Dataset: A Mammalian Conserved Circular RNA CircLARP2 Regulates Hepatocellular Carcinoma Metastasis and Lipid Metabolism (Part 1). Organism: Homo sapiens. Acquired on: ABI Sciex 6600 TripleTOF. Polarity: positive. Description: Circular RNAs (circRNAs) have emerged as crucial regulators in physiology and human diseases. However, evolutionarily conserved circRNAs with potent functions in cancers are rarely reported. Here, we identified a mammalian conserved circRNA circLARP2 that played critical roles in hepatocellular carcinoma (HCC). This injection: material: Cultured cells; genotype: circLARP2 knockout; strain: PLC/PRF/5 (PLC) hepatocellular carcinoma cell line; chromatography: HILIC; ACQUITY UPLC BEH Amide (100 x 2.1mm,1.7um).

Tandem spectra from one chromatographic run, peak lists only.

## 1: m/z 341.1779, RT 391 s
{"peak_list": [[57.034, 4], [70.065, 12], [83.058, 4], [116.073, 12], [130.049, 4], [132.062, 4], [133.044, 8], [133.050, 4], [146.071, 4], [155.073, 4], [162.017, 4], [164.029, 4], [180.107, 8], [181.100, 8], [192.077, 100], [193.064, 12], [198.114, 4], [200.029, 4], [208.105, 8], [209.095, 54], [234.084, 61], [306.101, 12]]}

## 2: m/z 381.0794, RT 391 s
{"peak_list": [[168.012, 50], [180.007, 50], [182.030, 100], [264.088, 25], [276.057, 25], [276.087, 25], [291.070, 25], [308.061, 25], [335.079, 25], [365.098, 50], [365.117, 25]]}

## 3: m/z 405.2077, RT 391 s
{"peak_list": [[70.066, 31], [74.057, 15], [112.087, 15], [143.029, 15], [158.089, 15], [165.069, 76], [170.001, 15], [175.111, 46], [185.090, 15], [200.043, 15], [205.959, 15], [213.084, 46], [217.972, 31], [219.085, 15], [241.130, 15], [249.938, 15], [251.970, 76], [259.134, 31], [267.100, 46], [267.111, 31], [285.102, 91], [405.205, 100]]}

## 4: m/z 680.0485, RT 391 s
{"peak_list": [[70.063, 6], [155.068, 6], [216.005, 6], [332.978, 6], [350.998, 84], [374.023, 31], [392.030, 6], [412.944, 12], [412.952, 12], [430.931, 6], [430.958, 25], [496.967, 6], [508.936, 6], [526.972, 12], [527.008, 6], [544.995, 86], [636.231, 6], [658.310, 6], [662.011, 6], [662.047, 6], [680.055, 100]]}

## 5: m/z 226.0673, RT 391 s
{"peak_list": [[86.096, 50], [166.061, 100], [222.051, 50], [222.258, 50], [222.841, 50]]}

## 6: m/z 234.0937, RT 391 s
{"peak_list": [[56.051, 33], [83.050, 33], [110.066, 33], [111.041, 33], [123.052, 100], [155.080, 33], [170.062, 33], [173.079, 33]]}

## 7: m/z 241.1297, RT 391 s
{"peak_list": [[58.063, 33], [98.979, 67], [110.076, 67], [124.087, 100], [136.085, 33], [139.996, 33], [178.097, 33]]}

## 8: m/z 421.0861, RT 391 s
{"peak_list": [[130.049, 33], [136.036, 33], [177.026, 33], [211.026, 33], [221.007, 33], [235.031, 33], [235.055, 67], [235.061, 33], [243.048, 33], [301.070, 33], [331.075, 67], [391.104, 100], [391.124, 67], [403.092, 33], [403.128, 33]]}

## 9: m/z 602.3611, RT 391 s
{"peak_list": [[56.047, 13], [70.066, 13], [104.044, 13], [175.079, 7], [260.035, 13], [399.219, 7], [408.223, 7], [408.246, 7], [428.034, 7], [523.276, 7], [526.198, 7], [532.295, 13], [532.312, 7], [554.192, 7], [554.222, 7], [571.313, 27], [600.474, 7], [602.369, 100]]}

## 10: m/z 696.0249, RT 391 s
{"peak_list": [[70.061, 15], [202.108, 15], [280.090, 15], [366.948, 15], [366.975, 30], [498.227, 15], [550.250, 15], [560.942, 30], [560.971, 60], [560.998, 15], [602.349, 15], [696.033, 100]]}

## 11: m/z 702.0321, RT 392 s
{"peak_list": [[280.097, 8], [296.078, 8], [350.980, 8], [373.993, 8], [374.029, 16], [589.983, 8], [702.026, 100]]}

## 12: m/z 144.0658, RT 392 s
{"peak_list": [[55.019, 100]]}

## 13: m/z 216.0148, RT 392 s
{"peak_list": [[44.048, 100], [62.058, 4], [70.061, 4], [72.078, 4], [84.052, 4], [98.981, 12], [114.048, 4]]}

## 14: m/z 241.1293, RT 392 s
{"peak_list": [[93.045, 20], [98.974, 60], [109.074, 40], [110.069, 60], [124.089, 100], [124.095, 40], [160.083, 20], [178.102, 20]]}

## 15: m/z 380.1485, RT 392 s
{"peak_list": [[87.023, 50], [89.060, 50], [116.019, 100], [130.041, 50], [130.052, 50], [131.044, 50], [158.094, 50], [162.023, 50], [216.065, 100], [234.063, 50], [234.089, 50], [305.128, 50], [361.178, 50]]}

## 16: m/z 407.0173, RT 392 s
{"peak_list": [[158.039, 33], [165.063, 33], [221.011, 33], [251.945, 33], [253.950, 100], [253.964, 100], [272.051, 33], [361.018, 33], [362.084, 33], [389.111, 33], [407.017, 67]]}

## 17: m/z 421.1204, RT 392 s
{"peak_list": [[104.107, 33], [177.026, 33], [181.044, 33], [221.005, 33], [235.044, 33], [235.061, 100], [271.002, 33], [280.082, 33], [280.106, 33], [301.075, 33], [331.081, 100], [391.082, 33], [391.101, 100], [391.140, 33], [403.092, 33], [403.137, 33]]}

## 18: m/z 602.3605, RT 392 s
{"peak_list": [[70.066, 100], [104.047, 33], [104.057, 67], [126.056, 33], [200.041, 33], [229.087, 33], [260.021, 67], [260.037, 33], [326.111, 33], [326.144, 33], [405.035, 33], [408.240, 33], [466.192, 33], [480.176, 33], [522.935, 100], [523.256, 33], [532.295, 33], [554.226, 33], [571.283, 67], [571.303, 100]]}

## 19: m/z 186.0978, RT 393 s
{"peak_list": [[81.039, 33], [81.051, 33], [86.099, 33], [123.064, 100], [123.077, 67], [124.076, 33], [151.059, 33]]}

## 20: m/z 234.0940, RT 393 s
{"peak_list": [[56.050, 33], [69.031, 33], [84.074, 33], [110.070, 33], [111.038, 33], [123.050, 33], [155.075, 100]]}

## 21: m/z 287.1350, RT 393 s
{"peak_list": [[70.068, 100], [100.075, 50]]}

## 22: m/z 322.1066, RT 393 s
{"peak_list": [[84.040, 50], [90.035, 50], [130.049, 100], [176.029, 50]]}

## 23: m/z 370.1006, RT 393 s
{"peak_list": [[167.998, 50], [168.999, 50], [170.000, 100], [170.994, 50], [171.005, 100], [216.005, 50]]}

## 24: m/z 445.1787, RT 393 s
{"peak_list": [[184.076, 50], [316.125, 50], [415.160, 50], [427.142, 50], [427.165, 100]]}

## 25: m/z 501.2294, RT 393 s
{"peak_list": [[70.068, 50], [260.125, 100], [299.130, 50], [317.140, 50], [414.176, 50], [483.199, 50]]}

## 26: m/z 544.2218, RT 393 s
{"peak_list": [[136.066, 100], [169.118, 33], [348.074, 67], [367.112, 33], [389.048, 33], [428.011, 33], [544.215, 100]]}

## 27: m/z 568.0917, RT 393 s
{"peak_list": [[391.032, 100], [391.052, 100], [413.007, 50], [413.024, 100], [568.100, 100]]}

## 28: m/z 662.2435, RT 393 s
{"peak_list": [[216.011, 50], [227.024, 50], [280.104, 100], [405.131, 50], [507.096, 50], [662.246, 100]]}

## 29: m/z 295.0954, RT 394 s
{"peak_list": [[84.044, 50], [120.065, 50], [122.072, 50], [134.013, 50], [139.098, 50], [174.077, 100]]}

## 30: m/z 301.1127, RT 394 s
{"peak_list": [[152.047, 100], [169.065, 100]]}

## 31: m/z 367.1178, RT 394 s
{"peak_list": [[70.061, 3], [104.008, 3], [146.024, 6], [150.974, 8], [165.987, 17], [168.007, 100], [188.028, 6], [196.005, 6], [196.021, 6], [205.063, 6], [205.079, 6], [233.036, 6], [235.044, 8], [250.060, 11], [260.046, 6], [262.051, 11], [262.076, 6], [277.062, 8], [277.083, 6], [321.056, 8], [323.068, 6], [367.123, 79]]}

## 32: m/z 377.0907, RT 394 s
{"peak_list": [[200.037, 100], [245.085, 24]]}

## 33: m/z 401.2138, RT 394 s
{"peak_list": [[40.961, 16], [70.063, 64], [70.072, 64], [102.057, 48], [112.037, 16], [112.086, 48], [115.081, 16], [115.091, 64], [116.076, 100], [130.043, 64], [130.049, 16], [140.073, 32], [158.101, 32], [226.121, 32], [255.136, 48], [255.152, 32], [258.155, 32], [286.164, 92], [304.152, 80], [304.177, 48], [342.188, 32], [353.200, 32]]}

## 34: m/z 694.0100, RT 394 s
{"peak_list": [[229.089, 100], [360.148, 100], [361.149, 100], [617.976, 100], [694.003, 100]]}

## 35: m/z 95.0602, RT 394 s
{"peak_list": [[41.038, 100]]}

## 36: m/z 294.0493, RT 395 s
{"peak_list": [[86.093, 100], [88.043, 50], [100.022, 50], [104.107, 50], [122.058, 50], [146.024, 100], [157.045, 50], [168.010, 50], [203.044, 100], [203.068, 50], [230.126, 50], [230.143, 50], [258.121, 50]]}

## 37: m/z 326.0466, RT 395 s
{"peak_list": [[74.002, 33], [120.000, 33], [177.035, 100]]}

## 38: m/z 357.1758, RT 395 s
{"peak_list": [[70.058, 33], [70.067, 100], [116.070, 33], [129.101, 33], [136.058, 33], [155.075, 67], [185.092, 33], [242.107, 33], [244.178, 67], [250.087, 33]]}

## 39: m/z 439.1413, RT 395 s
{"peak_list": [[213.117, 5], [277.067, 5], [277.083, 20], [277.097, 24], [324.087, 5], [324.115, 15], [439.147, 100]]}

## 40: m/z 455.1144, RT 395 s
{"peak_list": [[70.065, 25], [158.073, 25], [195.996, 25], [213.109, 25], [243.085, 25], [250.089, 25], [455.115, 100]]}

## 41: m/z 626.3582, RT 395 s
{"peak_list": [[215.999, 8], [286.136, 8], [369.124, 8], [409.991, 8], [471.023, 8], [582.299, 8], [582.323, 8], [624.427, 8], [626.353, 100]]}

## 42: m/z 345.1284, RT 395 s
{"peak_list": [[100.038, 50], [110.064, 50], [114.054, 50], [142.041, 50], [156.070, 50], [163.094, 50], [181.063, 50], [211.118, 50], [226.064, 100], [226.077, 50], [257.088, 50]]}

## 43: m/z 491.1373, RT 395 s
{"peak_list": [[104.106, 100], [221.011, 50], [234.033, 50], [280.092, 100], [280.113, 50]]}

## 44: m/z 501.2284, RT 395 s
{"peak_list": [[70.067, 100], [127.082, 33], [176.988, 33], [260.119, 67], [274.970, 33], [289.014, 33], [289.033, 67], [299.130, 67], [317.125, 33], [339.174, 33], [404.176, 33], [414.147, 33], [414.164, 33], [426.222, 67], [464.995, 33], [483.196, 33], [501.234, 100]]}

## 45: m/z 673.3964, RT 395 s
{"peak_list": [[553.099, 13], [642.321, 13], [673.398, 100]]}

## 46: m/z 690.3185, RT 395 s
{"peak_list": [[356.066, 7], [356.082, 7], [475.232, 7], [555.269, 7], [690.314, 100]]}

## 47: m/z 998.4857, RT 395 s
{"peak_list": [[280.097, 100]]}

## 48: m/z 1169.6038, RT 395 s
{"peak_list": [[998.518, 100]]}

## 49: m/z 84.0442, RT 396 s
{"peak_list": [[43.038, 100]]}

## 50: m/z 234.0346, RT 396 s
{"peak_list": [[55.056, 50], [56.053, 50], [62.978, 50], [83.050, 100], [98.055, 50], [99.037, 50], [110.069, 100], [123.052, 50], [123.061, 50], [155.061, 50], [163.087, 50], [174.006, 50]]}

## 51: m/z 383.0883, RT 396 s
{"peak_list": [[40.963, 40], [126.056, 20], [152.029, 20], [161.982, 20], [169.998, 20], [179.998, 20], [184.011, 20], [196.006, 20], [227.056, 40], [227.075, 20], [293.121, 20], [306.104, 20], [323.119, 40], [323.131, 40], [323.149, 20], [324.117, 20], [339.096, 20], [383.084, 100]]}

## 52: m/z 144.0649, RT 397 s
{"peak_list": [[113.032, 100]]}

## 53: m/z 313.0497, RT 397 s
{"peak_list": [[313.268, 100]]}

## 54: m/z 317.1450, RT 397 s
{"peak_list": [[70.063, 100], [98.983, 50]]}

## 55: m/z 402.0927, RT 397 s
{"peak_list": [[141.079, 50], [156.072, 50], [175.118, 50], [212.052, 100], [213.056, 50], [213.066, 50], [251.050, 50], [273.040, 50], [278.005, 50], [305.156, 100], [384.114, 50], [385.056, 50], [385.208, 100], [402.097, 50]]}

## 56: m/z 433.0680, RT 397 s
{"peak_list": [[134.090, 25], [200.042, 100], [201.108, 25], [221.074, 50], [221.084, 25], [256.022, 50]]}

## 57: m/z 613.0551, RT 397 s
{"peak_list": [[97.026, 20], [177.002, 20], [195.011, 20], [227.060, 40], [289.019, 100], [289.055, 20], [307.022, 60], [352.976, 20], [386.997, 40], [387.011, 20], [482.958, 20], [483.011, 40], [483.032, 60], [501.026, 60], [501.070, 20], [595.036, 20]]}

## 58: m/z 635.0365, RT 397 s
{"peak_list": [[249.030, 33], [249.057, 67], [311.004, 33], [329.003, 67], [329.034, 67], [408.962, 100], [408.970, 67], [523.032, 33], [592.017, 33], [617.040, 33]]}

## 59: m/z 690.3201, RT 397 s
{"peak_list": [[211.014, 33], [265.083, 67], [355.081, 100], [356.074, 33], [381.093, 33], [456.108, 33], [471.234, 67], [530.116, 33], [530.171, 33], [531.123, 33], [615.112, 33]]}

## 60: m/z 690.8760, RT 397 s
{"peak_list": [[256.118, 100], [282.024, 100], [355.088, 100], [357.059, 100], [382.084, 100], [471.243, 100], [481.218, 100], [514.193, 100], [532.134, 100], [532.150, 100], [536.278, 100], [536.311, 100], [579.802, 100], [579.833, 100]]}

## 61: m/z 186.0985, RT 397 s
{"peak_list": [[81.040, 31], [82.052, 16], [86.088, 16], [123.067, 100], [127.002, 16], [169.074, 16]]}

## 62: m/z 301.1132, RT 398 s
{"peak_list": [[70.062, 100], [84.039, 100], [84.047, 50], [130.044, 50], [152.049, 50], [169.074, 50], [255.152, 50]]}

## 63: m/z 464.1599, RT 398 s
{"peak_list": [[217.068, 50], [261.074, 100]]}
